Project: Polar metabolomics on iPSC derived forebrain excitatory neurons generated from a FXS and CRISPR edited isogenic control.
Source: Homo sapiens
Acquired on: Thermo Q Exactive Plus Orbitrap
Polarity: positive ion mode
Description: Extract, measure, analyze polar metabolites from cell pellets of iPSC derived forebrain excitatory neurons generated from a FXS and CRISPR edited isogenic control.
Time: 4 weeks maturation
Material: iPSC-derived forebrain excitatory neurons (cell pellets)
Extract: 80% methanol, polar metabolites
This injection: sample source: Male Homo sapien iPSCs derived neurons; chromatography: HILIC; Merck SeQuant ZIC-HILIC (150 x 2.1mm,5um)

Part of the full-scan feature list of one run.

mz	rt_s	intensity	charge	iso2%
150.128	590	2.6e4	-	-
236.995	590	2.3e4	-	-
176.055	590	2.2e4	-	-
223.075	592	1.3e5	-	-
140.011	592	8.2e4	-	-
396.860	592	4.2e4	-	-
433.887	592	3.6e4	-	-
430.040	592	3.3e4	-	-
212.081	592	3.3e4	-	-
658.741	592	3.1e4	-	-
298.059	592	2.4e4	-	-
76.040	592	2.2e4	-	-
209.033	592	2.2e4	-	-
163.087	592	2.0e4	-	-
183.113	592	2.0e4	-	-
336.894	593	2.5e5	-	-
282.082	593	2.0e5	-	-
319.072	593	6.7e4	-	-
470.143	593	5.9e4	-	-
215.175	593	4.8e4	-	-
503.866	593	4.2e4	-	-
264.071	593	4.1e4	-	-
476.827	593	3.8e4	-	-
556.793	593	3.7e4	-	-
257.149	593	3.0e4	-	-
174.076	593	2.8e4	-	-
203.184	593	2.8e4	-	-
238.952	593	2.2e4	-	-
118.099	593	1.9e4	-	-
438.842	595	3.4e5	-	-
105.074	595	3.7e4	-	-
150.091	595	2.6e4	-	-
167.090	595	2.1e4	-	-
155.107	595	2.1e4	-	-
168.066	595	2.0e4	-	-
621.817	595	2.0e4	-	-
136.112	595	1.7e4	-	-
189.123	596	3.4e4	-	-
221.074	596	2.9e4	-	-
140.071	598	1.4e5	-	-
430.861	598	1.1e5	-	-
447.067	598	1.0e5	-	-
252.071	598	7.9e4	-	-
159.076	598	3.5e4	-	-
164.128	598	3.1e4	-	-
417.860	598	2.9e4	-	-
199.108	598	2.3e4	-	-
324.059	599	9.4e4	-	-
461.918	599	2.9e4	-	-
439.842	599	2.7e4	-	-
680.723	599	2.4e4	-	-
172.146	599	2.1e4	-	-
346.041	599	1.8e4	-	-
460.824	600	1.2e5	-	-
578.775	600	4.7e4	-	-
197.128	600	3.4e4	-	-
528.839	600	2.4e4	-	-
373.911	602	1.1e5	-	-
482.806	602	5.0e4	-	-
209.128	602	3.8e4	-	-
498.809	602	3.7e4	-	-
280.162	602	3.1e4	-	-
335.931	602	2.7e4	-	-
182.081	602	2.6e4	-	-
132.056	602	2.6e4	-	-
104.110	603	3.6e5	-	-
104.112	603	1.9e5	-	-
118.091	603	7.6e4	-	-
104.113	603	5.4e4	-	-
165.139	603	4.7e4	-	-
106.114	603	4.2e4	-	-
111.044	603	3.8e4	-	-
187.108	603	3.1e4	-	-
81.070	603	2.6e4	-	-
96.064	603	2.4e4	-	-
122.060	605	3.2e4	-	-
118.093	605	2.9e4	-	-
104.111	606	1.8e5	-	-
104.104	606	1.6e5	-	-
128.082	606	3.2e4	-	-
143.154	606	2.5e4	-	-
108.081	606	2.4e4	-	-
414.884	608	1.7e5	-	-
529.987	608	7.1e4	-	-
104.118	608	5.8e4	-	-
104.096	608	5.4e4	-	-
157.028	608	2.9e4	-	-
113.060	608	2.5e4	-	-
164.070	608	1.9e4	-	-
105.104	609	1.1e5	-	-
186.016	609	7.7e4	-	-
165.102	609	5.6e4	-	-
589.044	609	4.9e4	-	-
422.035	609	4.9e4	-	-
627.949	609	3.3e4	-	-
359.931	609	2.4e4	-	-
185.092	609	2.3e4	-	-
357.933	611	1.5e5	-	-
405.009	611	1.4e5	-	-
143.118	611	4.7e4	-	-
191.066	611	4.0e4	-	-
350.895	611	3.5e4	-	-
124.044	611	2.1e4	-	-
212.087	612	5.9e4	-	-
584.088	612	4.3e4	-	-
529.970	612	3.7e4	-	-
232.169	612	3.3e4	-	-
205.155	612	3.1e4	-	-
256.928	612	3.0e4	-	-
207.998	612	2.9e4	-	-
250.093	612	2.2e4	-	-
147.065	612	2.0e4	-	-
158.165	612	1.9e4	-	-
398.068	614	3.4e5	1	10
137.065	614	1.1e5	-	-
140.071	614	1.1e5	-	-
706.081	614	9.7e4	-	-
118.082	614	7.0e4	-	-
237.054	614	5.5e4	-	-
159.100	614	2.5e4	-	-
180.138	614	2.2e4	-	-
291.129	615	4.2e4	-	-
550.821	615	2.1e4	-	-
388.078	616	8.9e4	-	-
456.840	616	4.2e4	-	-
131.120	616	1.8e4	-	-
72.081	618	4.0e5	-	-
618.073	618	1.1e5	-	-
358.876	618	9.3e4	-	-
332.884	618	5.8e4	-	-
104.098	618	5.2e4	-	-
618.323	618	4.8e4	-	-
823.761	618	4.7e4	-	-
706.510	618	4.1e4	-	-
156.981	618	3.6e4	-	-
227.102	618	3.5e4	-	-
137.082	618	3.2e4	-	-
418.842	618	2.7e4	-	-
74.091	618	2.2e4	-	-
618.198	619	1.0e5	-	-
617.947	619	9.9e4	-	-
706.224	619	7.0e4	-	-
124.041	619	7.0e4	-	-
570.794	619	2.6e4	-	-
335.931	619	2.6e4	-	-
71.069	619	2.2e4	-	-
164.128	619	2.0e4	-	-
100.112	621	3.5e5	-	-
706.368	621	6.7e4	-	-
261.037	621	3.5e4	-	-
149.071	621	3.1e4	-	-
744.081	621	2.9e4	-	-
617.822	622	8.9e4	-	-
163.098	622	4.3e4	-	-
137.059	622	3.6e4	-	-
180.044	622	2.8e4	-	-
118.099	624	3.0e4	-	-
469.020	624	2.5e4	-	-
149.082	624	2.5e4	-	-
128.144	624	2.4e4	-	-
159.076	624	2.4e4	-	-
234.149	624	2.2e4	-	-
70.066	625	2.5e5	-	-
427.095	625	1.2e5	-	-
118.082	625	7.3e4	-	-
241.082	625	6.2e4	-	-
238.144	625	2.9e4	-	-
205.004	625	2.5e4	-	-
156.080	625	2.4e4	-	-
311.269	625	1.8e4	-	-
168.113	625	1.8e4	-	-
84.045	627	3.5e5	-	-
144.048	627	2.7e5	-	-
287.087	627	2.1e5	-	-
158.045	627	1.2e5	-	-
140.071	627	1.1e5	-	-
349.062	627	8.3e4	-	-
269.077	627	8.2e4	-	-
366.150	627	4.5e4	-	-
134.081	627	3.3e4	-	-
245.077	627	3.2e4	-	-
118.074	627	2.4e4	-	-
220.169	627	2.4e4	-	-
446.117	627	2.2e4	-	-
343.053	628	8.5e4	-	-
263.087	628	8.4e4	-	-
631.170	628	8.3e4	-	-
139.098	628	7.2e4	-	-
447.039	628	6.8e4	-	-
408.161	628	4.8e4	-	-
153.066	628	3.1e4	-	-
171.076	628	2.0e4	-	-
196.170	628	1.9e4	-	-
708.367	630	4.3e4	-	-
123.075	630	4.3e4	-	-
212.109	630	1.8e4	-	-
194.137	631	4.1e4	-	-
277.103	631	3.4e4	-	-
620.197	631	3.1e4	-	-
82.066	631	3.0e4	-	-
